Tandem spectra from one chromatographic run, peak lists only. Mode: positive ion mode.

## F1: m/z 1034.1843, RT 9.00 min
strong (>30%): 309.2802 1034.1832
medium (5-30%): 310.2838 133.0873 177.1126
weak (<5%): 89.0620 325.2744 1031.6990 1032.6801 1032.2124 311.2875 1031.1978 265.2539

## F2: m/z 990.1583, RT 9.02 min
strong (>30%): 990.1570 309.2803
medium (5-30%): 310.2838 133.0874
weak (<5%): 987.6787 177.1132 987.1739 988.1828 265.2547 327.2908

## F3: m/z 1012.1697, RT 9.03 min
strong (>30%): 309.2797 1012.1706
medium (5-30%): 310.2834 133.0862 1009.6907 89.0617
weak (<5%): 177.1134 265.2539 1010.6605 327.2921 325.2727 1009.1858 311.2888

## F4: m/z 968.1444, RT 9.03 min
strong (>30%): 968.1434 309.2802
medium (5-30%): 310.2837 133.0872
weak (<5%): 965.6627 89.0614 177.1132 265.2539 327.2905 965.1566

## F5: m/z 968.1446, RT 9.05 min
strong (>30%): 968.1428 309.2798
medium (5-30%): 310.2839 133.0876 965.6624
weak (<5%): 265.2532 965.5983 89.0620 311.2858 966.1700 965.1544

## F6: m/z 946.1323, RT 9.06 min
strong (>30%): 946.1296 309.2801
medium (5-30%): 310.2833 133.0874 943.6458
weak (<5%): 265.2543

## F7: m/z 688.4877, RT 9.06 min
strong (>30%): 685.4883 309.2797 686.4909 117.0917 389.2520
medium (5-30%): 447.2952 310.2833 505.3367 133.0869 89.0614 227.1288 175.1355 483.3692 115.0765

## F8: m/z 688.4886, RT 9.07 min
strong (>30%): 685.4897 309.2800 686.4944
medium (5-30%): 117.0915 389.2517 505.3384 447.2948 115.0769 133.0871 175.1334 310.2840 563.3754 89.0616 621.4235

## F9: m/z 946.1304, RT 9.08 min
strong (>30%): 946.1293 309.2799
medium (5-30%): 310.2827 133.0863 943.6187
weak (<5%): 265.2544 177.1132 89.0617 944.6188

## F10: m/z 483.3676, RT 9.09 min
strong (>30%): 483.3662
medium (5-30%): 481.3635
weak (<5%): 481.2648

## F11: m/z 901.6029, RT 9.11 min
strong (>30%): 309.2799 901.6002
medium (5-30%): 310.2834 133.0867 899.5897
weak (<5%): 265.2532 177.1135 311.2859 89.0614

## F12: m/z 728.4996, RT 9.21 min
strong (>30%): 728.5013
medium (5-30%): 309.2797 339.3279 133.0867 89.0612 725.4703 726.4624
weak (<5%): 175.1336 505.3326 177.1129 724.9749 447.2915 117.0912 389.2502

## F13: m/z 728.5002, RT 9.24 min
strong (>30%): 728.5026
medium (5-30%): 309.2793 726.4689 133.0873
weak (<5%): 117.0920 447.2926 505.3323 726.1309 175.1343 563.3801 89.0624 726.8023 679.4656 725.4754

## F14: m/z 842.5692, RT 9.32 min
strong (>30%): 309.2794 842.5694
medium (5-30%): 310.2833
weak (<5%): 133.0865 265.2526 840.5894 311.2878

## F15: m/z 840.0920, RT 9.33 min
strong (>30%): 309.2797
medium (5-30%): 310.2829 133.0876
weak (<5%): 89.0622 365.1371 265.2523

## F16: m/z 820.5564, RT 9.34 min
strong (>30%): 309.2796 820.5544
medium (5-30%): 310.2832 133.0875
weak (<5%): 265.2544 89.0613 437.2354

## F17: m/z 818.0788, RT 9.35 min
strong (>30%): 309.2796
medium (5-30%): 310.2832 814.5242 814.8586 814.1915 133.0871 815.1943
weak (<5%): 265.2517 815.5369 89.0620 311.2864

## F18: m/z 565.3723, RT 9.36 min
strong (>30%): 565.3728 282.2787 310.3119
medium (5-30%): 299.3099 307.1884 563.4197 327.3376 311.3154 309.3267 281.2970 563.3566 562.4156
weak (<5%): 309.2815 421.2589

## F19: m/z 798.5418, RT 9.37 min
strong (>30%): 309.2798 798.5424
medium (5-30%): 310.2831 133.0870
weak (<5%): 89.0613 311.2871 265.2549

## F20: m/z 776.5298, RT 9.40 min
strong (>30%): 309.2798 776.5295
medium (5-30%): 310.2829 133.0868
weak (<5%): 184.0737 265.2554 89.0616

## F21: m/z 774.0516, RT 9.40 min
strong (>30%): 309.2803
medium (5-30%): 310.2834 770.4975 770.8309 133.0872 184.0745 770.1650
weak (<5%): 89.0610 771.1700 265.2526 177.1122

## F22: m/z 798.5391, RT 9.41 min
strong (>30%): 309.2804
medium (5-30%): 798.5443 310.2824 133.0872 89.0608 177.1133
weak (<5%): 265.2509 147.1033 311.2874 325.2750

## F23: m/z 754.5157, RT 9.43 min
strong (>30%): 754.5172 309.2795
medium (5-30%): 310.2829 133.0867
weak (<5%): 117.0917 265.2543 89.0614 447.2926

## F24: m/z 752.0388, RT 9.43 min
strong (>30%): 309.2797
medium (5-30%): 310.2827 133.0869
weak (<5%): 89.0612 265.2520

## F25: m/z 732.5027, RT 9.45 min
strong (>30%): 732.5025 309.2803
medium (5-30%): 310.2828
weak (<5%): 133.0863 265.2548 184.0744 89.0607 117.0918 730.8057 311.2857 554.5186 568.4985

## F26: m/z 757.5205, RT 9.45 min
strong (>30%): 757.5227 754.5148 755.0173
medium (5-30%): 755.5122 309.2801 184.0747 755.8211 756.0195 447.2935
weak (<5%): 389.2532 133.0867 310.2809 117.0916 505.3336

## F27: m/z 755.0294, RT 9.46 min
strong (>30%): 309.2798 755.0182
medium (5-30%): 310.2841 184.0749 447.2922 133.0866 89.0608 679.4617 117.0928 389.2526 505.3344 233.1760 175.1333 753.4916

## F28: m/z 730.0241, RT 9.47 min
strong (>30%): 309.2801
medium (5-30%): 310.2831 133.0870 89.0616 265.2528
weak (<5%): 726.4671 726.8022 184.0752 412.2846

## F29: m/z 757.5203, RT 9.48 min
strong (>30%): 757.5207
medium (5-30%): 309.2796 184.0744 755.8224 754.5134 755.4877 755.0172 133.0869 310.2818 447.2936
weak (<5%): 754.0106 117.0928 505.3359 389.2517

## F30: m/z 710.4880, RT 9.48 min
strong (>30%): 710.4884 309.2798
medium (5-30%): 262.2540 310.2831 133.0873 516.4787 365.1353 89.0621
weak (<5%): 177.1122 280.2641 534.4861 265.2521

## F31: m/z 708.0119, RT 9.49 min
strong (>30%): 309.2802
medium (5-30%): 310.2823 365.1356 133.0872 89.0619
weak (<5%): 265.2553 177.1137

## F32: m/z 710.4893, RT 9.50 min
strong (>30%): 710.4901 309.2803 262.2537
medium (5-30%): 310.2830 133.0869 365.1359 516.4774 534.4874 89.0613 250.2507 707.4840
weak (<5%): 177.1137 280.2627 263.2531

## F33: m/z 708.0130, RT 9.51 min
strong (>30%): 309.2802
medium (5-30%): 310.2835 365.1379 133.0874 704.9484 704.4839 705.4855 177.1145 704.6906
weak (<5%): 89.0614 587.4120 147.1016 706.5058 265.2547

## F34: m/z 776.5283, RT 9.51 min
strong (>30%): 776.5291 309.2798
medium (5-30%): 133.0868 310.2848 184.0743 89.0608 265.2528 177.1119 773.5565 587.4169 195.1230 774.5474
weak (<5%): 147.1020 161.1180

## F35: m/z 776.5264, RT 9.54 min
strong (>30%): 309.2795 776.5303 133.0874
medium (5-30%): 184.0744 310.2813 89.0615 177.1125 265.2538 587.4128 117.0915 311.2948 147.1051 543.3885 774.5177

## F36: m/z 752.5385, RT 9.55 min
strong (>30%): 309.2795
medium (5-30%): 310.2830 133.0871 89.0615 265.2541 177.1127 147.1038 748.9753 587.4125 749.2175 749.4704 752.5434
weak (<5%): 103.0755 191.1297

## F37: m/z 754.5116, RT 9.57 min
strong (>30%): 309.2794 754.5154
medium (5-30%): 133.0870 265.2542 184.0746 89.0611 310.2840 177.1116 247.2415 147.1009 751.5142 587.4124 752.5015 751.4753

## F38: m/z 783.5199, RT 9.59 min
strong (>30%): 309.2799 265.2534 133.0866
medium (5-30%): 89.0606 310.2821 184.0736 780.4872 247.2446 505.3339 117.0919 175.1340 177.1145 781.4876 447.2926

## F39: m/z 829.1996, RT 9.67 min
strong (>30%): 829.1981 309.2799
medium (5-30%): 310.2822 133.0867 265.2539 177.1135 89.0612 247.2423 729.1049 283.2625 166.0916 144.0786 745.4218
weak (<5%): 701.3915

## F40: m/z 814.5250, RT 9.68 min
strong (>30%): 814.5221 309.2795
medium (5-30%): 310.2827 133.0866 265.2529 177.1132 247.2436 89.0610 714.0974 283.2643 701.3976 144.0784
weak (<5%): 166.0909 657.3684

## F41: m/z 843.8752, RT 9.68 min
strong (>30%): 843.8734 309.2799
medium (5-30%): 133.0869 310.2831 265.2534 89.0612 177.1128 247.2428 283.2647 166.0918 144.0788 743.7833
weak (<5%): 701.3918 743.4475

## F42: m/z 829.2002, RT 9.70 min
strong (>30%): 309.2797 829.1989
medium (5-30%): 133.0870 310.2832 265.2532 89.0614 177.1137 247.2434 657.3730 728.7742 701.3943 729.1107
weak (<5%): 283.2643 613.3405

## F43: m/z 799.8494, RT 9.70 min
strong (>30%): 799.8465 309.2796
medium (5-30%): 133.0871 310.2831 265.2534 177.1132 89.0614 247.2432 144.0782 699.4248 613.3436 699.7563 283.2629
weak (<5%): 701.3927

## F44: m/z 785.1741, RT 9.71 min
strong (>30%): 785.1718 309.2795
medium (5-30%): 133.0865 310.2837 265.2529 89.0609 177.1131 247.2425 613.3410 685.0811 684.7512 283.2649 657.3666 144.0787

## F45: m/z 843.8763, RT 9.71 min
strong (>30%): 843.8740 309.2793
medium (5-30%): 133.0867 310.2834 89.0611 177.1131 265.2523 166.0911
weak (<5%): 613.3460 247.2421 144.0785 283.2631 569.3187 743.7839

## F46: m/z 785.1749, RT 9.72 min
strong (>30%): 785.1729 309.2803
medium (5-30%): 310.2827 133.0868 265.2535 89.0607 177.1129 247.2424 684.7493 685.0820 283.2631 149.1342 144.0780
weak (<5%): 613.3438

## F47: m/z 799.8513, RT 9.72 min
strong (>30%): 799.8477 309.2800
medium (5-30%): 310.2829 133.0871 265.2529 89.0611 177.1136 247.2429 699.7568 699.4225 144.0781 283.2634
weak (<5%): 657.3668 701.3945

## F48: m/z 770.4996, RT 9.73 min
strong (>30%): 770.4964 309.2794
medium (5-30%): 133.0869 310.2830 265.2536 177.1129 89.0611 247.2432 670.4073 670.0765 657.3677 283.2643
weak (<5%): 144.0777 613.3400

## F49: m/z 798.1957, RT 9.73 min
strong (>30%): 309.2794
medium (5-30%): 133.0872 310.2822 265.2545 89.0608 177.1135 699.4196 247.2426 699.7582 283.2647 144.0784 569.3143
weak (<5%): 701.3954 657.3705

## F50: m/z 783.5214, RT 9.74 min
strong (>30%): 309.2799
medium (5-30%): 133.0868 310.2831 265.2533 89.0617 177.1131 684.7479 685.0831 247.2431 283.2640 166.0913 613.3431
weak (<5%): 135.1176 685.4197

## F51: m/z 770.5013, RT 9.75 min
strong (>30%): 770.4968 309.2797
medium (5-30%): 310.2830 133.0870 89.0614 265.2539 177.1133 670.0728 247.2436 670.4055
weak (<5%): 613.3423 569.3140 670.7430 144.0792

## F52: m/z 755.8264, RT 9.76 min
strong (>30%): 755.8217 309.2798
medium (5-30%): 310.2837 133.0868 265.2540 89.0614 177.1125 655.7321 247.2420 655.3948 613.3389 184.0748 144.0786
weak (<5%): 283.2641

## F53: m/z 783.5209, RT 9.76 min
strong (>30%): 309.2801
medium (5-30%): 133.0872 310.2825 89.0614 177.1129 265.2538 685.0823 684.7549 247.2424 613.3404 657.3674 283.2653
weak (<5%): 569.3125 149.1335

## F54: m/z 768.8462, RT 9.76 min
strong (>30%): 309.2800
medium (5-30%): 310.2834 133.0869 265.2533 89.0612 177.1132 670.0745 670.4073 247.2430 144.0788 283.2649
weak (<5%): 657.3677 613.3410 135.1171

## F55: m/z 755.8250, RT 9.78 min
strong (>30%): 755.8206 309.2796
medium (5-30%): 310.2831 133.0875 265.2534 89.0607 177.1141 655.7351 247.2423 655.3949 569.3161 184.0746 613.3397
weak (<5%): 135.1174

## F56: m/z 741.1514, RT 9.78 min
strong (>30%): 741.1458 309.2800
medium (5-30%): 310.2831 133.0869 265.2531 89.0616 640.7239 738.5474 247.2431 177.1124 641.0593 641.3845 135.1178
weak (<5%): 569.3144

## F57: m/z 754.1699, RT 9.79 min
strong (>30%): 309.2800
medium (5-30%): 133.0869 310.2842 265.2534 89.0612 177.1134 655.7338 655.3975 247.2432 613.3387
weak (<5%): 569.3140 283.2626 657.3659 437.2368

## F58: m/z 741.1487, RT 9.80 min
strong (>30%): 309.2801 741.1450
medium (5-30%): 310.2834 133.0865 89.0614 265.2538 641.0597 640.7231 177.1143 247.2423 149.1340
weak (<5%): 738.5535 657.3690 569.3160

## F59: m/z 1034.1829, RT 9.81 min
strong (>30%): 1034.1810 309.2798
medium (5-30%): 133.0869 310.2828 177.1133 89.0615 265.2528 1031.7041
weak (<5%): 1031.2035 873.0571 872.5564 1032.2028 283.2631 247.2426

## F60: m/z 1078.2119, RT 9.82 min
strong (>30%): 1078.2086 309.2796
medium (5-30%): 133.0867 310.2830 177.1128 1075.7286 89.0616 1076.2338 1075.2283 283.2633 265.2537
weak (<5%): 1076.7085 916.5832 917.0793

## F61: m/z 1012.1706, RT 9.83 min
strong (>30%): 1012.1676 309.2791
medium (5-30%): 133.0869 310.2832 177.1126 89.0614 265.2541
weak (<5%): 1009.6895 1009.1883 850.5396 1010.1947 851.0440 283.2646 247.2427

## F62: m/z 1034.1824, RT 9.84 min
strong (>30%): 1034.1815 309.2794
medium (5-30%): 133.0868 310.2827 177.1129 89.0611 1031.7064 265.2526
weak (<5%): 1031.2035 1032.2003 873.0565 247.2432 872.5527 283.2650

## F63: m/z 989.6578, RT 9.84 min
strong (>30%): 989.6531 309.2794
medium (5-30%): 133.0869 310.2827 177.1127 265.2533 89.0611
weak (<5%): 829.0298 987.6760 828.5282 987.1722 283.2648 311.2874 247.2423

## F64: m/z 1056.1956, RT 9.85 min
strong (>30%): 1056.1959 309.2791
medium (5-30%): 133.0868 310.2832 177.1125 89.0615 1054.6895 1053.7178 265.2526 283.2634 1054.2203
weak (<5%): 1053.2112 311.2861 894.5683

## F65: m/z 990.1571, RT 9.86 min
strong (>30%): 990.1543 309.2791
medium (5-30%): 310.2823 133.0871 265.2531 177.1130 89.0614
weak (<5%): 987.6770 829.0295 283.2631 988.6509 247.2434 828.5278 987.1719

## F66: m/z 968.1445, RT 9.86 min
strong (>30%): 968.1415 309.2794
medium (5-30%): 310.2824 133.0866 177.1129 265.2530
weak (<5%): 89.0606 283.2648 807.0123 965.6616 247.2431 806.5154 965.1562 966.6333

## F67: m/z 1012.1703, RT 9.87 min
strong (>30%): 1012.1671 309.2796
medium (5-30%): 133.0867 310.2824 177.1136 265.2528 1010.6567 1009.6908 89.0610
weak (<5%): 850.5417 1009.1898 283.2648 851.0430 1010.1898

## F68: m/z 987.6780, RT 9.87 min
strong (>30%): 309.2796
medium (5-30%): 133.0866 310.2827 177.1124 89.0613 265.2525 987.6755 283.2649 828.5289 829.0240
weak (<5%): 247.2428 311.2891

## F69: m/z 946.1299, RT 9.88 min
strong (>30%): 946.1273 309.2795
medium (5-30%): 310.2837 133.0864 265.2531 89.0611 177.1122
weak (<5%): 283.2625 247.2429 784.5036 785.0057 944.6276 795.4938 943.6475

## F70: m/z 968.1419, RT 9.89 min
strong (>30%): 968.1407 309.2791
medium (5-30%): 310.2828 133.0863 265.2531 177.1130 966.6335 89.0611
weak (<5%): 807.0224 965.6577 283.2627 806.5184 247.2425 965.1627

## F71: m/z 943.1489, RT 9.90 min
strong (>30%): 309.2791
medium (5-30%): 310.2822 133.0864 265.2535 177.1121 89.0615 247.2435 283.2633 785.0044 784.4984
weak (<5%): 795.4960 221.1382

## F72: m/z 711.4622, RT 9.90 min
strong (>30%): 711.4594 309.2786
medium (5-30%): 543.3892 89.0609 133.0861 310.2831 587.4167 195.1214 177.1115 499.3596 265.2522 709.4650 544.3950 631.4390

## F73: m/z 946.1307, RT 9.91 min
strong (>30%): 946.1280 309.2792
medium (5-30%): 310.2827 133.0864 944.6226 265.2552 177.1130 89.0618
weak (<5%): 311.2909 785.0018 247.2428 943.6560 299.2587 283.2610

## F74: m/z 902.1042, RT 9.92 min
strong (>30%): 902.1014 309.2791
medium (5-30%): 310.2830 133.0867 265.2524 89.0617 177.1127
weak (<5%): 247.2418 900.5963 283.2636 751.4649 311.2856 751.9711 740.9766

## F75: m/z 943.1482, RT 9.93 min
strong (>30%): 309.2790
medium (5-30%): 133.0867 310.2818 177.1140 265.2543 89.0613 247.2424 311.2904 784.5028 858.0756 784.9966 299.2570
weak (<5%): 857.5793 283.2642

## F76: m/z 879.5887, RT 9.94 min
strong (>30%): 879.5862 309.2789
medium (5-30%): 310.2847 265.2530 133.0862 177.1122 89.0612
weak (<5%): 283.2639 247.2415 729.4511 311.2867 266.2548 730.4600 729.9524

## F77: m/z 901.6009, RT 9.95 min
strong (>30%): 901.5982 309.2791
medium (5-30%): 310.2822 133.0869 265.2528 89.0614 177.1138 247.2412 751.4667
weak (<5%): 740.4725 311.2898 283.2642 751.9657 740.9765

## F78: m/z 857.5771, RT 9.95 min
strong (>30%): 309.2792 857.5727
medium (5-30%): 265.2532 310.2834 133.0871 177.1113 89.0618 247.2425 707.4383
weak (<5%): 283.2626 327.2892 311.2896 266.2567 135.1176

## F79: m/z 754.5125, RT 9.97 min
strong (>30%): 309.2794 754.5151
medium (5-30%): 133.0867 310.2833 177.1122 89.0594 227.2016 265.2527 752.4875 205.1429 751.5156 147.1035 631.4390
weak (<5%): 752.2128

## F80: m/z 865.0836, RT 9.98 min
strong (>30%): 865.0820 309.2792 265.2527
medium (5-30%): 310.2831 133.0872 247.2433 311.2901 327.2885 863.5641 177.1140 89.0607
weak (<5%): 188.1052 266.2574 144.0809

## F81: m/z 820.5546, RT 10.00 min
strong (>30%): 820.5544 309.2791
medium (5-30%): 265.2528 310.2831 327.2891 247.2429 266.2557 133.0869
weak (<5%): 177.1117 89.0603 311.2900 135.1170 117.0910 144.0784

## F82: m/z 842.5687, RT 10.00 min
strong (>30%): 842.5681 309.2797
medium (5-30%): 265.2534 310.2835 327.2916 247.2437 447.2880 133.0875 563.3754 157.1040
weak (<5%): 679.4619 177.1121 175.1337 166.0902

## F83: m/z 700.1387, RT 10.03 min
strong (>30%): 309.2791 133.0865
medium (5-30%): 587.4113 310.2829 89.0614 675.4702 631.4360 177.1118 697.5545 543.3844 676.4677 588.4141 305.1604 307.2182

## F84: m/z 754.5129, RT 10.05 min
strong (>30%): 754.5128 309.2790
medium (5-30%): 265.2523 310.2815 247.2433
weak (<5%): 327.2873 177.1104 133.0873 266.2551 89.0613 311.2924 751.5027 135.1174 701.7806

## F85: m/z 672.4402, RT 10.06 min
strong (>30%): 672.4385 309.2796
medium (5-30%): 631.4390 587.4135 89.0617 133.0872 543.3839 310.2831
weak (<5%): 177.1138 144.0775 588.4162 544.3860 669.4879 632.4440

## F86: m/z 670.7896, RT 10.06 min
strong (>30%): 309.2790 133.0871 587.4147 631.4382 89.0611
medium (5-30%): 543.3859 177.1126 310.2836 544.3904 307.2191 499.3609 588.4179 632.4432 166.0906

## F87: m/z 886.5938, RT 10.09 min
strong (>30%): 886.5925 309.2791
medium (5-30%): 310.2820 133.0866 166.0905 177.1125 144.0781 265.2529 884.1144
weak (<5%): 884.6169 725.4687 188.1030 247.2431 89.0610

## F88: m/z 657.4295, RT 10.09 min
strong (>30%): 657.4280 309.2784
medium (5-30%): 587.4123 543.3851 133.0866 631.4412 89.0611 310.2814 499.3616 177.1119
weak (<5%): 544.3937 393.2104 285.2048 632.4382

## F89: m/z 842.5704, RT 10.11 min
strong (>30%): 842.5665 309.2791
medium (5-30%): 310.2819 133.0867 265.2526 692.4314 166.0908
weak (<5%): 692.9381 144.0778 188.1040 177.1136 89.0608 681.4421 311.2868

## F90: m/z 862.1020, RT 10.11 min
strong (>30%): 309.2786
medium (5-30%): 310.2820 133.0864 177.1122 265.2526 166.0907 144.0772 714.4451
weak (<5%): 89.0619 188.1032 714.9487 247.2404 311.2866 210.1173

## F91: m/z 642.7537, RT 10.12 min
strong (>30%): 642.7530 309.2792
medium (5-30%): 587.4119 543.3847 133.0862 631.4415 89.0610 310.2812 499.3584 285.2052 632.4430
weak (<5%): 588.4164 177.1120 544.3928

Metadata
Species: Homo sapiens
Acquired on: maXis
Preparation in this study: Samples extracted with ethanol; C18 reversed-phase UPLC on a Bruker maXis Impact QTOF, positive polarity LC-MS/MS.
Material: feces
Method: C18 RP-UPLC maXis Impact positive mode
Clinical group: healthy late preterm infant
